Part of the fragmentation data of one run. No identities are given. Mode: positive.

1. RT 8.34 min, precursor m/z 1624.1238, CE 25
m/z (Th)	829.5524	828.5488	807.5717	806.5672	770.4771	769.4749	646.4882	645.4841	551.3318	550.3283	478.3288	198.0886	185.0764	184.0729	146.9814	86.0968
relative abundance	11.6	16.8	7.0	10.8	6.7	9.9	9.9	16.3	4.9	15.8	7.7	12.8	7.4	100.0	4.2	17.9

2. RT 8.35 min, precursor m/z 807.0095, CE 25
m/z (Th)	184.0729	86.0968
relative abundance	100.0	5.6

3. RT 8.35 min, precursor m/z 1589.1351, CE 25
m/z (Th)	1589.1329	807.5713	806.5684	783.5714	782.5681	185.0763	184.0730	86.0968
relative abundance	4.0	6.5	6.0	5.8	5.9	6.3	100.0	4.3

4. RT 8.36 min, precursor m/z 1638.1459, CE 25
m/z (Th)	833.5867	832.5836	807.5710	806.5679	185.0759	184.0728	86.0968
relative abundance	5.4	5.3	5.3	5.7	5.7	100.0	4.5

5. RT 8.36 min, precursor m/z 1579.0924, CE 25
m/z (Th)	807.5707	806.5674	185.0761	184.0728
relative abundance	12.3	11.8	6.5	100.0

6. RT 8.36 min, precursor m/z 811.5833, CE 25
m/z (Th)	811.5870	551.5024	187.0808	186.0775	185.0766	184.0731	86.0968
relative abundance	8.8	12.8	11.2	45.8	40.6	100.0	6.7

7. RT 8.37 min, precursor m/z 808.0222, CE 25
m/z (Th)	185.0763	184.0730	86.0968
relative abundance	12.8	100.0	4.6

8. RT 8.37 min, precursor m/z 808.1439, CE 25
m/z (Th)	186.0772	185.0763	184.0729	86.0968
relative abundance	4.0	16.9	100.0	5.9

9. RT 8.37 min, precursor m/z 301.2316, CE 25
m/z (Th)	301.2354	161.0293	87.6550	76.0340
relative abundance	100.0	43.2	41.4	33.1

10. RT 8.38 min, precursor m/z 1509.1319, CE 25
m/z (Th)	806.5677	703.5735	184.0728
relative abundance	10.3	5.3	100.0

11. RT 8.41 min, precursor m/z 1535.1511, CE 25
m/z (Th)	832.5837	703.5738	184.0729
relative abundance	9.1	4.8	100.0

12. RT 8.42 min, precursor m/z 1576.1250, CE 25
m/z (Th)	806.5682	770.5679	184.0729	86.0968
relative abundance	10.0	9.0	100.0	4.1

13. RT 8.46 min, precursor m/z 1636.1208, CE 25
m/z (Th)	1636.1006	830.5609	829.5527	828.5486	806.5668	771.4855	770.4789	769.4775	647.4928	646.4881	645.4845	550.3277	478.3271	198.0886	184.0730	146.9814	86.0968
relative abundance	6.5	18.1	19.8	17.3	8.9	7.2	12.3	10.8	9.8	21.3	20.3	15.3	6.5	11.9	100.0	11.0	20.4

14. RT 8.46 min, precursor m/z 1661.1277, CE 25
m/z (Th)	1661.1384	855.5684	854.5659	829.5529	828.5502	796.4951	795.4919	770.4800	769.4767	672.5038	671.5001	650.5203	649.5172	646.4877	645.4844	624.5054	623.5049	513.2360	198.0886	184.0728	146.9814	86.0968
relative abundance	10.1	67.6	77.7	64.6	75.9	44.0	53.5	40.8	57.1	71.8	100.0	6.1	9.1	66.0	96.6	7.3	9.4	5.4	15.6	25.3	56.4	51.0

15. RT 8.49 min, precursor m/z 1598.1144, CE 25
m/z (Th)	806.5682	184.0730	86.0968
relative abundance	16.3	100.0	4.6

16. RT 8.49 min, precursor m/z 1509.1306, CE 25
m/z (Th)	806.5682	703.5737	184.0730
relative abundance	9.5	4.9	100.0

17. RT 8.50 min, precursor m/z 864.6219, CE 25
m/z (Th)	806.5681	184.0730
relative abundance	11.6	100.0

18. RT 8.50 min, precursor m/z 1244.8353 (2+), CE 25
m/z (Th)	1661.1062	856.5659	855.5687	854.5662	830.5507	829.5533	828.5501	796.4946	795.4924	770.4802	769.4772	672.5048	671.5012	649.5159	647.4918	646.4889	645.4849	623.5063	198.0890	184.0732	146.9817	86.0969
relative abundance	4.6	4.1	27.5	52.7	8.1	55.6	100.0	18.9	34.0	32.3	61.4	22.0	46.3	4.7	5.1	39.8	87.9	8.8	5.1	7.5	29.4	29.3

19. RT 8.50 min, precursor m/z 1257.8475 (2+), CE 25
m/z (Th)	1661.1422	856.5729	855.5686	854.5645	830.5637	829.5535	828.5494	796.4955	795.4929	770.4811	769.4777	673.5090	672.5035	671.4998	649.5137	646.4901	645.4847	301.2404	198.0897	184.0735	146.9814	86.0968
relative abundance	5.4	7.5	56.8	100.0	5.3	28.7	60.1	29.3	61.0	18.3	35.7	5.6	41.7	87.5	8.2	20.6	50.0	4.1	4.7	11.0	32.6	31.0

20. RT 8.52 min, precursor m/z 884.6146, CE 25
m/z (Th)	884.6128	184.0729	86.0968
relative abundance	5.8	100.0	5.0

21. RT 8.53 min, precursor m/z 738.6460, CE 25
m/z (Th)	184.0729
relative abundance	100.0

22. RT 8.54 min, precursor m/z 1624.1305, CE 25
m/z (Th)	832.5837	184.0729	86.0968
relative abundance	20.3	100.0	4.9

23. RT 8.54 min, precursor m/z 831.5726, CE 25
m/z (Th)	831.5699	185.0764	184.0729	86.0968
relative abundance	5.8	10.7	100.0	4.8

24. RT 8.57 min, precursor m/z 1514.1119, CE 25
m/z (Th)	1514.1145	782.5679	732.5527	184.0728
relative abundance	5.2	12.7	12.6	100.0

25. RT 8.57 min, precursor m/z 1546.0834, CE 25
m/z (Th)	783.5713	782.5678	185.0761	184.0729
relative abundance	12.4	12.2	5.9	100.0

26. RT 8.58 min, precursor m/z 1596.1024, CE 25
m/z (Th)	832.5840	184.0730
relative abundance	20.7	100.0

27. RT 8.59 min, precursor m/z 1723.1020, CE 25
m/z (Th)	652.5370	651.5336	577.5176	341.3040	184.0730	95.0858
relative abundance	85.3	100.0	4.2	7.7	4.1	4.9

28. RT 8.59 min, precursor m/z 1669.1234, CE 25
m/z (Th)	782.5677	184.0728
relative abundance	20.9	100.0

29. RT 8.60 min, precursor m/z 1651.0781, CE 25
m/z (Th)	624.5052	623.5021	313.2729	95.0858	81.0703
relative abundance	81.6	100.0	4.1	4.8	4.2

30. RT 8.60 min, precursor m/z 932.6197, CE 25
m/z (Th)	655.5563	627.5338	341.3041	203.1790	95.0858	81.0703
relative abundance	6.7	100.0	49.9	6.0	6.3	4.4

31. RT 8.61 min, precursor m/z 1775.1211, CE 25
m/z (Th)	628.5368	627.5335	342.3074	341.3041	203.1791	119.0856	109.1013	95.0858	91.0545	81.0703
relative abundance	75.7	100.0	17.4	59.9	8.1	5.4	4.1	8.0	5.1	6.0

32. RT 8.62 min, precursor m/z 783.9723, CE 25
m/z (Th)	185.0763	184.0729	86.0968
relative abundance	13.0	100.0	4.6

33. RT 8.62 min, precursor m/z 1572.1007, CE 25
m/z (Th)	808.5823	782.5677	184.0729
relative abundance	10.2	11.5	100.0

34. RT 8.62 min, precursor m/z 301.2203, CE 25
m/z (Th)	182.1551	133.8322	110.9443	108.8937
relative abundance	88.0	80.0	100.0	76.7

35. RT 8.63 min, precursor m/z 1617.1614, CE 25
m/z (Th)	835.6000	834.5958	783.5701	185.0762	184.0729	86.0968
relative abundance	4.5	5.0	5.0	9.1	100.0	4.7

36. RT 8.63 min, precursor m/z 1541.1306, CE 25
m/z (Th)	1541.1334	783.5711	782.5687	759.5713	758.5676	185.0762	184.0729
relative abundance	4.6	5.5	4.9	5.3	5.6	6.1	100.0

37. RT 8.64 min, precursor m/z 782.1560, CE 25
m/z (Th)	184.0728
relative abundance	100.0

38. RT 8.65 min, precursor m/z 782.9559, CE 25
m/z (Th)	184.0729	86.0968
relative abundance	100.0	4.5

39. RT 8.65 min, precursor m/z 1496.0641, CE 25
m/z (Th)	732.5524	184.0728
relative abundance	27.2	100.0

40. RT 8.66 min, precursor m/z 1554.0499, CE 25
m/z (Th)	649.5173	623.5018	184.0730	95.0858
relative abundance	100.0	89.6	4.8	4.3

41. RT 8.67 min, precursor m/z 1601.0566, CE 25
m/z (Th)	652.5389	651.5330	624.5056	623.5022	313.2725	185.0764	184.0730
relative abundance	4.4	5.4	73.1	100.0	4.1	7.0	57.9

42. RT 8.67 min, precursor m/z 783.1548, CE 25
m/z (Th)	185.0763	184.0729	86.0968
relative abundance	7.4	100.0	5.4

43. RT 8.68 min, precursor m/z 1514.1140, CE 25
m/z (Th)	1514.1149	782.5678	732.5525	184.0728
relative abundance	4.9	12.5	12.5	100.0

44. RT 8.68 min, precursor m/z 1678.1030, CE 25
m/z (Th)	650.5211	649.5176	624.5058	623.5025	95.0858	81.0703
relative abundance	85.2	100.0	17.8	22.7	4.9	4.6

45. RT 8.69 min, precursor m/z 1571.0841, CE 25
m/z (Th)	807.5709	806.5667	185.0764	184.0729
relative abundance	11.2	10.3	6.2	100.0

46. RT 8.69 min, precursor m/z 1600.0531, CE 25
m/z (Th)	810.5892	809.5868	808.5827	623.5018	185.0762	184.0728
relative abundance	6.2	11.6	6.8	31.7	10.7	100.0

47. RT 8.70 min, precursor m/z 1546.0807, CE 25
m/z (Th)	782.5670	184.0728
relative abundance	23.7	100.0

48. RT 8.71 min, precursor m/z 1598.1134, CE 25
m/z (Th)	809.5863	808.5829	185.0760	184.0728
relative abundance	11.9	11.8	5.9	100.0

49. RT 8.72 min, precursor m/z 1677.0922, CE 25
m/z (Th)	649.5173
relative abundance	100.0

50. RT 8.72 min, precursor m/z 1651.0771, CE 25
m/z (Th)	623.5018
relative abundance	100.0

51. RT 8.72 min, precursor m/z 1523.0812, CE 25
m/z (Th)	733.5557	732.5529	185.0763	184.0729
relative abundance	9.8	11.4	6.2	100.0

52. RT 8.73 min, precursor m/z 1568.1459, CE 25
m/z (Th)	1568.1494	809.5865	759.5713	185.0762	184.0729	86.0968
relative abundance	5.1	4.7	5.0	12.5	100.0	4.1

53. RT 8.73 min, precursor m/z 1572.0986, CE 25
m/z (Th)	783.5713	782.5679	185.0760	184.0728
relative abundance	8.6	8.8	6.1	100.0

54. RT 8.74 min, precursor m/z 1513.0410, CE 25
m/z (Th)	650.5211	649.5179	623.5020	184.0728
relative abundance	6.1	11.7	100.0	8.6

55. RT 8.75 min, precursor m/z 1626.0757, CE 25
m/z (Th)	835.6027	651.5331	649.5173	185.0764	184.0729
relative abundance	6.2	5.4	100.0	6.9	67.9

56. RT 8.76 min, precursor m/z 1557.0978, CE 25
m/z (Th)	808.5831	652.5276	651.5243	650.5213	649.5178	626.5135	625.5094	624.5055	623.5024	184.0729
relative abundance	16.8	12.0	33.8	40.5	20.3	11.0	31.4	37.0	18.6	100.0

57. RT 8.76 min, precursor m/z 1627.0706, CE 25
m/z (Th)	836.6064	835.6009	791.5681	652.5381	651.5330	650.5212	649.5176	623.5020	185.0764	184.0728	131.0854	95.0857	93.0701	91.0545	81.0702
relative abundance	4.5	4.6	4.0	4.0	4.5	85.0	100.0	91.8	11.4	80.5	4.1	6.5	4.5	4.9	5.6

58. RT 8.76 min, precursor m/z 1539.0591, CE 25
m/z (Th)	790.5657	649.5173	184.0729
relative abundance	4.3	100.0	25.9

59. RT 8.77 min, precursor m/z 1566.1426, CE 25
m/z (Th)	808.5831	758.5677	184.0728
relative abundance	9.0	9.3	100.0

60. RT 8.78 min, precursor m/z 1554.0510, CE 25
m/z (Th)	790.5696	649.5174	623.5019	184.0730
relative abundance	12.0	100.0	87.8	47.8

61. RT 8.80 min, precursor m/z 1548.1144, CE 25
m/z (Th)	790.5728	758.5673	184.0727
relative abundance	6.3	16.0	100.0

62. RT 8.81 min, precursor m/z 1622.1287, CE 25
m/z (Th)	759.5714	758.5679	185.0764	184.0729
relative abundance	11.2	12.9	5.6	100.0

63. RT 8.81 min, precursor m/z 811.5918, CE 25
m/z (Th)	811.5933	186.0773	185.0764	184.0730	86.0968
relative abundance	6.9	22.5	32.9	100.0	5.1

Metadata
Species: Mus musculus
Mass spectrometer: Thermo Q Exactive Plus Orbitrap
Sample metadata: time: 3 h NAC; method: positive mode, reversed phase C18; treatment: 24 h fasting then N-acetylcysteine; genotype: wild type; material: liver
Study: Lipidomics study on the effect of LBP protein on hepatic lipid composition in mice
